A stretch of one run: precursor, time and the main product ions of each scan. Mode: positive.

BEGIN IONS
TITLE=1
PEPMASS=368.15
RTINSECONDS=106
204.0727 11
308.2308 5
314.2889 4
332.0046 28
349.2933 18
350.0339 100
351.1034 9
END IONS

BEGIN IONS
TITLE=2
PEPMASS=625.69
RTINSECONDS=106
331.0115 16
347.3412 9
408.9128 9
449.1181 13
478.2071 9
501.5237 14
523.3870 9
537.1547 10
553.3395 22
563.2040 10
573.4668 9
575.9863 16
581.1489 25
591.1281 9
607.0661 73
608.3584 100
609.0230 12
610.6331 22
END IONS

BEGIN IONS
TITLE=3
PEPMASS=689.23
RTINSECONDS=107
495.7284 16
511.2027 19
512.9629 14
542.2391 16
556.9790 20
563.2247 21
602.1582 51
609.2458 13
620.0780 12
622.5481 19
645.1633 20
653.3067 15
666.4206 18
671.1517 100
671.7093 14
672.3572 32
674.1716 29
679.3169 20
END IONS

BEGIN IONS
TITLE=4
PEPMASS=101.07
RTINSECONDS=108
56.0164 4
73.0080 14
73.9276 11
83.0009 100
83.9644 9
END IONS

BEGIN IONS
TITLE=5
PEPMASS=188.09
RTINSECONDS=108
84.0195 7
109.9878 9
111.0518 7
125.8684 28
127.9731 14
141.9509 26
144.0877 6
144.9417 5
146.1257 17
156.0571 9
160.0886 11
170.0240 100
171.1749 5
END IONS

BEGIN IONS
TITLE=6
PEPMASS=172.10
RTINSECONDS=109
88.0550 6
88.9955 17
90.0551 5
95.9496 10
111.0262 5
112.0196 18
112.9039 24
114.0322 13
116.1214 5
125.9118 26
126.9447 5
130.0432 33
130.8947 14
136.0823 5
140.0346 6
144.0863 17
154.0353 100
155.0589 12
END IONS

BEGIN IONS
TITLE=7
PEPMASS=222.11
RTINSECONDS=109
87.9900 5
129.9306 6
132.1271 6
148.0319 19
159.8925 10
161.9964 15
163.0378 7
176.0358 20
177.0895 7
178.0321 10
179.1252 9
180.0344 18
185.9668 8
194.0187 22
203.9648 100
205.0178 11
207.0611 9
END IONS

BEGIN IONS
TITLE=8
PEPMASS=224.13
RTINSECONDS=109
120.9406 12
150.0480 9
163.8974 10
164.9327 82
166.1985 5
168.1637 6
177.9595 21
179.1061 8
180.1123 7
182.0792 12
182.8113 30
187.8371 4
189.1049 7
192.0210 9
196.1063 37
205.1751 5
206.0248 100
207.1735 19
END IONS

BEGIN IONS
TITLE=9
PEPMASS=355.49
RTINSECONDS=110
157.1726 5
180.2241 4
195.2519 6
236.2616 4
265.1491 6
266.9004 14
293.2029 7
295.1649 6
296.1075 7
310.0529 15
311.1460 11
313.3807 5
319.1138 6
320.3572 5
325.2668 5
337.0637 100
338.0463 38
347.7186 15
END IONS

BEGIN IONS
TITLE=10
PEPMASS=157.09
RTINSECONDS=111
96.9191 12
98.9786 7
110.8826 13
113.9059 6
114.9182 14
115.8435 5
124.9788 8
129.0390 11
138.9619 100
END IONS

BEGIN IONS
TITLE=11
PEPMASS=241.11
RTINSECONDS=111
181.1154 5
182.1349 5
195.0984 13
196.1486 5
197.0277 8
199.0592 7
205.1500 16
209.1980 5
213.0767 12
223.0476 100
226.1395 5
END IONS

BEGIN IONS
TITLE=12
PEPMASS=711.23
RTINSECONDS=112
357.2741 11
391.2416 19
433.1330 100
448.1697 25
470.2827 18
503.9232 39
507.2031 22
631.3163 43
640.2504 15
649.1667 5
657.2458 23
670.7500 5
693.0571 94
END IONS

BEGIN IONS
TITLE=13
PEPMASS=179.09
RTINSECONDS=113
94.9198 11
106.9596 4
109.0576 8
118.9271 11
120.9623 6
123.1104 6
133.0451 26
134.9849 8
135.9846 13
136.9558 47
137.8935 7
146.9062 15
148.9832 4
150.9202 66
160.9534 100
162.1380 20
END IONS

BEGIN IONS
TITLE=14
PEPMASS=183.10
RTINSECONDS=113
104.9229 5
122.9945 10
136.9796 17
138.9707 9
140.9573 20
147.1113 6
151.0095 9
154.9465 18
164.9261 100
165.9440 5
END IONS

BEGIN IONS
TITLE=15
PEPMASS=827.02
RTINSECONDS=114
463.1950 18
536.9138 27
550.6564 22
595.1445 35
650.3058 29
667.2916 24
763.0432 19
792.4167 6
805.4396 100
808.3663 39
809.4766 46
END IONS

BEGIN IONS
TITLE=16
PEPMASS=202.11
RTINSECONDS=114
62.0021 6
102.0112 100
125.9195 35
130.0536 11
139.8853 6
142.0724 16
143.0537 7
146.0659 13
153.9856 6
156.1045 17
156.9988 6
159.0112 6
160.1096 9
160.9804 7
169.9714 16
174.1000 17
184.0576 98
184.9618 6
END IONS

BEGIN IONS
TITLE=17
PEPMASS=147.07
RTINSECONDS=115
72.9879 6
87.0114 29
105.0232 11
105.9501 13
114.9628 10
119.1013 14
128.9634 100
129.8863 12
END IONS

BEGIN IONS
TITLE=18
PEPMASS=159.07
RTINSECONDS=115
98.9208 11
102.0681 27
112.9491 19
117.9170 5
126.8631 17
128.9382 5
130.9646 12
140.9105 100
142.0271 5
159.0726 28
END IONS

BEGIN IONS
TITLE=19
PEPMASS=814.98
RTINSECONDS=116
346.1292 10
505.2178 41
509.0000 7
541.8716 24
568.4454 24
622.0363 23
646.5458 19
795.1227 28
796.5143 100
806.3196 42
END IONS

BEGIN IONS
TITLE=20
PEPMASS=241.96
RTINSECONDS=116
178.9598 9
181.0598 12
181.9367 14
183.1035 12
195.1043 14
196.1503 14
198.2355 10
199.0341 15
199.9744 6
200.7660 40
205.1133 11
205.9874 7
212.0729 9
214.1243 25
223.1157 56
224.0249 100
224.9868 9
233.2484 7
END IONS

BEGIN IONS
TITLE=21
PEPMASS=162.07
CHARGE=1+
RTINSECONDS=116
71.9573 5
116.0762 5
118.8748 50
119.9610 100
120.8968 9
134.0444 8
137.9680 5
143.9720 17
END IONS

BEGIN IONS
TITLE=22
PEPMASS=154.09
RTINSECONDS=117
83.9062 6
94.9671 8
97.9517 5
108.8559 7
110.9389 7
111.9246 100
112.9823 18
125.9774 42
135.9467 78
137.1151 15
END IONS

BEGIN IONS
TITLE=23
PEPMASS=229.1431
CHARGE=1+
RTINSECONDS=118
123.9187 5
128.8465 15
140.9522 6
146.8605 21
169.1588 4
170.0038 7
183.0584 12
186.9783 9
193.1361 6
201.0552 9
211.0456 100
212.0391 4
END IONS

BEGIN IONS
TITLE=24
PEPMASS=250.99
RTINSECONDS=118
117.1013 5
175.0278 5
178.0473 6
187.0562 6
190.0519 5
191.1753 15
205.0684 20
206.0399 6
207.1853 11
209.0309 7
209.9404 100
215.1547 12
219.1370 8
222.0815 10
222.9765 15
232.0679 37
232.9936 91
233.9567 11
END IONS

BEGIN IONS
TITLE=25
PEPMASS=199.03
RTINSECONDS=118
68.9010 16
72.0381 8
80.9407 18
82.9254 27
93.0689 13
95.0566 15
96.9443 34
100.0428 9
106.9398 19
110.9474 10
121.0048 16
124.9968 9
138.9958 21
153.1152 13
158.0152 35
163.0680 19
170.9722 7
180.9980 100
END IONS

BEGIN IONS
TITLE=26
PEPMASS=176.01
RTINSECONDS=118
59.9020 10
87.9681 19
100.0766 5
101.0111 9
115.0669 6
130.0585 26
131.1122 4
133.1213 7
134.0860 14
134.9817 13
139.9807 34
144.0636 7
145.9247 5
147.0699 13
148.0022 22
158.0346 100
END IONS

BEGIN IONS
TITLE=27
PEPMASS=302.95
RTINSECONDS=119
213.1988 6
242.1386 5
256.0959 4
257.0517 6
258.2421 5
259.0782 10
260.2372 4
260.9717 5
261.7878 100
266.0203 6
267.0584 5
279.7789 4
284.0930 29
284.9957 44
END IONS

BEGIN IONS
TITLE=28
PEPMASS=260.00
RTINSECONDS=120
128.9299 23
143.0199 16
156.0787 17
199.9555 44
201.1893 15
213.2165 20
214.0293 13
215.1017 12
217.0397 15
218.1977 42
218.8580 80
228.2860 19
230.9599 19
232.1994 23
241.1522 100
242.0340 94
243.0938 29
251.0482 14
END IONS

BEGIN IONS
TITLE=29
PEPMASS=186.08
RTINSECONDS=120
125.9550 21
126.8631 8
128.0401 27
138.0681 10
140.1009 11
141.9741 8
143.9158 22
154.1287 6
158.1448 4
168.0402 100
169.0197 6
END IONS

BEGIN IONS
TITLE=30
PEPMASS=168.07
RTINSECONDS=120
108.0735 5
123.8562 8
125.9349 100
126.8542 4
137.9014 9
139.9391 13
149.9300 46
151.1345 4
END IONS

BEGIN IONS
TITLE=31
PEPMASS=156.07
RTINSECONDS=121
85.9071 4
95.9590 12
97.0709 4
109.9370 29
113.9442 100
127.9719 18
137.9127 86
139.0135 16
END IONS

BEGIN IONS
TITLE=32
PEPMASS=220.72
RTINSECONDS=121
132.9940 8
159.0354 7
160.9785 13
174.0967 20
175.0034 24
176.0300 8
177.0564 16
178.1006 27
179.0131 34
179.8794 7
184.0720 5
188.1256 11
189.0582 10
192.0508 22
193.0417 26
202.0346 100
203.0254 69
204.0434 13
END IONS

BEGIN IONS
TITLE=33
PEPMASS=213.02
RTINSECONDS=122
95.0696 5
100.0410 5
110.9456 6
114.8443 6
134.9521 5
152.1230 5
153.0838 7
166.0874 9
167.1197 17
171.1438 9
177.1056 15
183.0435 4
184.0530 12
184.9127 7
193.9924 31
195.0692 100
END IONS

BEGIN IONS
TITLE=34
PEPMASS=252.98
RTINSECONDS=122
164.0489 6
180.9658 7
191.9183 10
192.9592 17
194.0782 5
197.0965 21
207.0687 16
208.1230 8
209.1102 7
211.0564 9
211.8773 10
217.0518 13
224.1707 13
225.2269 9
234.1390 40
235.1307 100
236.1036 13
END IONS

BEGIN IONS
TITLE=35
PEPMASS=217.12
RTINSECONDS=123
111.0707 5
144.9909 14
155.1163 11
161.1586 5
169.0000 4
170.1054 4
171.0030 29
171.8136 8
173.0214 35
174.9991 23
175.9420 80
180.8675 12
184.8199 13
189.0563 33
193.8719 15
198.9747 100
200.0682 11
208.0110 11
END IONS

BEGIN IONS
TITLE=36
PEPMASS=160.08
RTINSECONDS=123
98.1225 4
114.0650 5
117.9455 28
127.8954 4
141.9913 100
END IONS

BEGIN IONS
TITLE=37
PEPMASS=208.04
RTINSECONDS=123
124.1223 6
135.0736 6
137.1286 5
141.1195 4
148.0084 10
148.9688 7
161.1458 5
162.1117 11
163.0399 6
164.0669 9
166.0291 23
167.0130 17
176.0558 5
178.2126 7
178.9860 11
180.0501 45
190.0427 100
191.0568 35
END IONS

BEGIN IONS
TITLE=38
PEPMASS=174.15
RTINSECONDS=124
97.9720 11
114.0918 8
116.0616 9
128.0568 4
131.8898 8
132.9044 12
156.0357 100
156.9500 7
END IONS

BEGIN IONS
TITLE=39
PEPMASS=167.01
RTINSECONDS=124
110.9121 36
121.0387 6
122.9465 5
124.0169 4
124.9910 63
125.8677 100
139.0304 13
140.1489 6
149.0055 34
149.9747 10
END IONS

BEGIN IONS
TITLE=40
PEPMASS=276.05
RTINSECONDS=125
181.8632 7
193.8491 7
195.9814 12
198.2250 7
214.9555 16
216.0774 17
217.0428 8
228.1911 8
229.9209 7
232.2175 18
234.1125 11
235.0320 15
240.0018 16
248.1519 17
257.0722 25
258.1065 100
259.1212 21
267.2841 15
END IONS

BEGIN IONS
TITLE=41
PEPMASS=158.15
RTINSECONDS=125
88.0107 4
102.0442 21
106.8619 30
112.1349 5
115.9887 5
116.9309 100
129.9677 4
139.9874 25
141.0269 4
END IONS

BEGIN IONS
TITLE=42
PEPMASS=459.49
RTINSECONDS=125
311.0067 7
347.2921 5
368.2647 4
395.2194 9
399.1884 7
401.3426 5
415.1684 19
416.3137 9
416.8152 6
423.3799 5
423.9477 8
430.0724 5
431.2399 5
440.5261 4
441.1815 100
442.1711 70
443.1318 6
449.8372 7
END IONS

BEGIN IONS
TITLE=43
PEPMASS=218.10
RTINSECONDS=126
84.0066 5
125.9764 20
129.9625 7
138.1120 15
144.0466 5
146.8951 5
155.9045 5
157.9797 9
161.9570 5
167.8983 85
172.1106 9
176.0000 17
176.8400 26
182.0940 8
185.9877 57
189.9719 15
199.9786 100
200.9751 13
END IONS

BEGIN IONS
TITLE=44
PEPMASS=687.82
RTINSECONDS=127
511.3919 24
526.2593 32
578.3519 27
605.5668 31
606.0798 27
613.4093 48
631.1401 25
644.0419 42
651.7574 31
654.0134 27
655.1724 39
655.9484 23
668.7066 57
669.3165 100
670.1389 43
671.1071 66
672.2844 38
678.2927 27
END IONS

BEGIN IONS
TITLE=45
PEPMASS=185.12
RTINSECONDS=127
60.0628 4
108.9570 5
110.9844 9
120.9921 4
139.0595 11
142.0315 5
143.0079 7
143.9593 9
149.0055 34
152.9911 7
155.0817 4
156.9801 5
166.9992 100
168.0865 15
170.1192 6
END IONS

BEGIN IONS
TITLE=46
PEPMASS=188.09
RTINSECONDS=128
84.0860 4
109.8628 4
111.0372 5
125.9216 32
127.9313 24
137.9852 7
141.9750 24
145.9811 9
146.8579 6
152.0437 5
155.9652 8
159.9914 6
165.0815 5
170.0547 100
170.9092 4
END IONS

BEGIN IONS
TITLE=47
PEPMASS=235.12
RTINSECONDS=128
110.0315 12
111.0656 5
146.9000 7
162.1286 25
165.9810 19
175.0468 10
179.0215 59
189.0464 18
190.2085 10
191.0648 12
192.9720 27
193.8261 16
199.2063 8
203.2189 8
205.1362 7
207.0694 35
217.0048 100
218.2155 15
END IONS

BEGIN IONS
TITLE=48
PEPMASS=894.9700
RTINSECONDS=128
462.3665 30
594.3690 28
598.1147 38
758.3525 62
760.2837 48
763.2969 92
770.2087 22
780.3694 34
781.9608 30
795.4407 20
796.2740 19
830.3773 63
838.2112 25
848.4430 25
850.6955 49
867.2520 25
876.2745 100
877.6153 28
END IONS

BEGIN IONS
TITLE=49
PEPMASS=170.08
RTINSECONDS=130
82.9875 5
95.9884 4
110.0091 19
110.9052 15
113.8875 5
124.1170 12
126.1083 5
127.9774 76
129.0494 5
137.9775 6
142.0211 20
152.0284 100
153.0899 17
END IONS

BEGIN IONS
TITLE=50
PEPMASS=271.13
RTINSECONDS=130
155.9684 12
179.1031 7
181.0909 6
186.2228 6
209.1665 8
210.1894 6
211.1153 17
212.1529 8
225.1486 27
227.2102 10
229.2131 10
235.0015 19
235.8140 6
239.0706 5
243.1342 11
248.9516 8
252.9935 100
254.0661 14
END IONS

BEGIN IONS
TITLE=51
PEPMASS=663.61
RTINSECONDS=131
533.3058 32
537.8144 19
544.5596 28
561.7356 26
564.8683 22
576.5782 25
597.3474 20
604.0180 19
606.9832 28
616.6677 28
619.3193 35
620.1516 26
622.7448 19
624.7907 36
627.0381 37
632.2623 20
644.9839 100
646.3151 81
END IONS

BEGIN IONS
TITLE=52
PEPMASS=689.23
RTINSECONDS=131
281.2594 23
523.0960 32
527.4132 18
554.5727 22
569.1396 19
584.7864 34
592.1511 17
599.1848 19
600.5208 16
602.6457 19
627.2673 30
645.2190 48
653.1323 17
658.3723 26
670.2092 39
671.2033 100
672.1820 20
679.2323 19
END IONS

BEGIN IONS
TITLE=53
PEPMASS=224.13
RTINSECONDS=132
144.0268 16
150.1187 7
162.0151 7
164.0377 13
165.0291 22
165.9422 4
166.9848 5
168.1048 9
178.0465 26
178.8811 9
179.9924 16
182.0827 13
182.8378 37
205.0436 6
206.0968 100
207.0524 24
215.2370 8
218.2598 6
END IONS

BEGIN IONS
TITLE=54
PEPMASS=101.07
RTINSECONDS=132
57.9181 5
58.9372 35
72.9399 10
74.0055 19
82.8741 100
84.0523 5
END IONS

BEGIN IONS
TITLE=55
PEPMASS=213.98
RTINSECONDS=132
98.8669 9
115.9928 12
153.0866 12
154.1259 19
154.9546 21
157.8642 37
167.1008 11
168.0237 23
168.8653 10
169.9821 24
172.1608 10
172.9408 38
178.1703 11
182.1911 10
186.0036 11
195.0352 50
196.0408 100
196.9987 10
END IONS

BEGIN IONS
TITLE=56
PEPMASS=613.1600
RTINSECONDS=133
355.0330 83
466.1261 10
483.9885 100
538.1075 5
554.4327 6
559.4681 5
569.4963 4
595.1288 54
603.5527 9
END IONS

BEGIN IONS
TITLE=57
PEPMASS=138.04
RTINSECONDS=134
82.0615 7
95.8637 100
109.8828 19
111.0694 17
119.8553 48
121.0359 12
122.9678 4
END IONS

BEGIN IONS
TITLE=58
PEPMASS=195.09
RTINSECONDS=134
88.9274 15
123.0698 6
125.1644 6
133.0666 10
135.0387 14
136.1043 7
138.0439 42
139.0178 10
148.9732 16
151.1026 10
153.0066 19
153.9058 7
158.9683 7
163.0555 9
166.9777 19
171.8254 7
176.9284 100
177.9742 12
END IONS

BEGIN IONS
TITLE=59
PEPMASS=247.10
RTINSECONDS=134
86.0323 11
94.9195 31
142.9135 22
161.0619 7
175.2230 11
187.1603 21
188.1671 9
201.0707 21
203.0192 8
215.0119 7
216.0802 10
219.0461 26
228.1470 9
229.1224 100
230.0312 16
231.0988 9
232.1650 19
238.1733 13
END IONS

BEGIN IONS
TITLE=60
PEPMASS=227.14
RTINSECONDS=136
165.1529 5
167.1481 9
168.0551 16
181.0552 15
183.0986 5
185.0411 6
185.9630 4
191.0320 14
199.0029 7
209.0761 100
209.9735 16
218.1525 12
END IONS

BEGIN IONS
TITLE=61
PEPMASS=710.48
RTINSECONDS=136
374.2946 8
448.2204 8
570.7747 13
619.9612 8
624.8956 13
627.9942 13
648.4265 9
650.1441 9
666.1249 35
674.1329 16
679.2449 18
685.8268 8
687.0538 8
692.1871 100
693.3392 27
698.3902 8
700.7999 17
701.6218 15
END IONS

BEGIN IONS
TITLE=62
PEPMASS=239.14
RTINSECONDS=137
83.8740 98
178.9997 7
180.0315 5
193.1146 22
194.1123 7
195.0346 18
211.1035 15
221.0338 100
222.0406 22
230.2393 11
END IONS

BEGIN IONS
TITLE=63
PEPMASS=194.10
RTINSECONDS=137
137.0133 13
138.0239 78
145.9865 11
147.0105 7
148.0754 12
150.0027 7
152.0295 10
152.9671 11
162.0159 36
163.0037 28
163.9053 6
165.9833 11
169.9182 10
175.1014 13
175.9945 55
176.9498 44
178.9951 100
185.2083 29
END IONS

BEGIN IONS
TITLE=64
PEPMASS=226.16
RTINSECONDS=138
166.0250 6
208.1236 20
209.1197 100
END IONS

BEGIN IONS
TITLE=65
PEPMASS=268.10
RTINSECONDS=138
135.9602 89
204.0429 5
206.0508 6
207.0898 6
208.0838 13
209.0432 4
210.1739 5
222.0377 18
223.0515 4
224.0788 14
232.0237 10
240.0952 6
249.0737 12
250.0830 100
251.0324 15
END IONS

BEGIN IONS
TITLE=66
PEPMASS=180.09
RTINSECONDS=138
93.9329 15
110.1316 8
119.9746 12
121.0870 35
123.1245 13
124.0252 19
133.9450 11
136.0800 18
137.0369 39
137.8810 12
148.9189 12
149.8542 18
151.0515 11
152.0563 29
156.8232 15
161.9610 100
163.0702 49
170.8074 44
END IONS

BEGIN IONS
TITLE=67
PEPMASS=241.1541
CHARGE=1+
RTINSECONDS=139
83.9409 16
128.0567 16
144.1189 10
168.1406 6
177.0741 7
179.1006 5
181.0267 13
182.0549 7
195.0849 21
196.0278 73
197.1143 17
205.1229 7
213.0775 10
223.1044 100
224.0614 20
232.2356 9
END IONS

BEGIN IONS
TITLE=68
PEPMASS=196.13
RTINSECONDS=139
83.8976 4
136.0359 20
137.0827 4
150.0679 28
151.9929 10
154.1082 10
168.1397 8
178.0162 100
178.9936 11
181.0315 15
186.8289 8
END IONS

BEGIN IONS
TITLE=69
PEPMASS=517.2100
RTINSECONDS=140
353.0995 6
415.1555 5
433.1823 12
450.9486 6
471.2650 10
473.2815 12
481.1122 7
499.1050 100
500.0760 16
507.8359 5
END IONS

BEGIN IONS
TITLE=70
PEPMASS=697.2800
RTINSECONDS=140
378.2612 8
453.3684 7
477.2203 7
481.3157 7
503.3914 10
517.4016 6
520.3814 6
601.2582 12
610.1868 7
625.3909 9
635.0701 7
653.1642 24
661.2621 11
667.2441 8
678.5908 13
679.2285 100
680.2166 24
688.2241 19
END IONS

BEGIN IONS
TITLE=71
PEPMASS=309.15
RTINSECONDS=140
235.1478 5
246.1566 5
247.0956 11
248.1334 12
249.0889 9
250.1307 8
262.1128 6
263.0330 15
264.1151 15
265.0971 17
266.1423 7
273.0367 12
274.1503 7
280.9739 5
290.1212 30
291.0467 100
292.1487 28
299.9464 6
END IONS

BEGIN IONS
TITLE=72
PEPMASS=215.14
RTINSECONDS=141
115.9321 87
129.0330 6
141.1094 6
153.0756 6
155.0350 15
156.0907 6
169.0648 23
170.0324 7
171.1626 9
171.9614 13
173.0401 14
179.0318 10
184.0984 6
187.0687 17
196.0688 9
197.0336 100
197.9589 23
206.1073 8
END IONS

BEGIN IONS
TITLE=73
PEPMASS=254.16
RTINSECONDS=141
180.1421 5
192.1206 5
194.0852 79
195.0388 100
196.0350 5
208.0014 13
209.1716 5
210.0304 8
212.0109 6
218.0689 4
226.0416 6
235.1136 7
236.0404 74
237.1130 55
END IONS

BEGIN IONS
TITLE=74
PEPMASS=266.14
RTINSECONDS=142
171.0770 5
176.1930 5
178.1320 5
189.1126 7
191.9849 5
194.0632 5
202.0718 5
204.0552 9
206.0502 14
207.0213 4
220.0188 21
221.0970 5
222.0373 22
230.0668 11
238.1783 6
248.1075 100
249.1432 18
256.8586 6
END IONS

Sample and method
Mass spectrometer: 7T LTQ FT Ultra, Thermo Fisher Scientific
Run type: pooled QC
Method: reverse phase LC, positive ESI, FT-ICR
Data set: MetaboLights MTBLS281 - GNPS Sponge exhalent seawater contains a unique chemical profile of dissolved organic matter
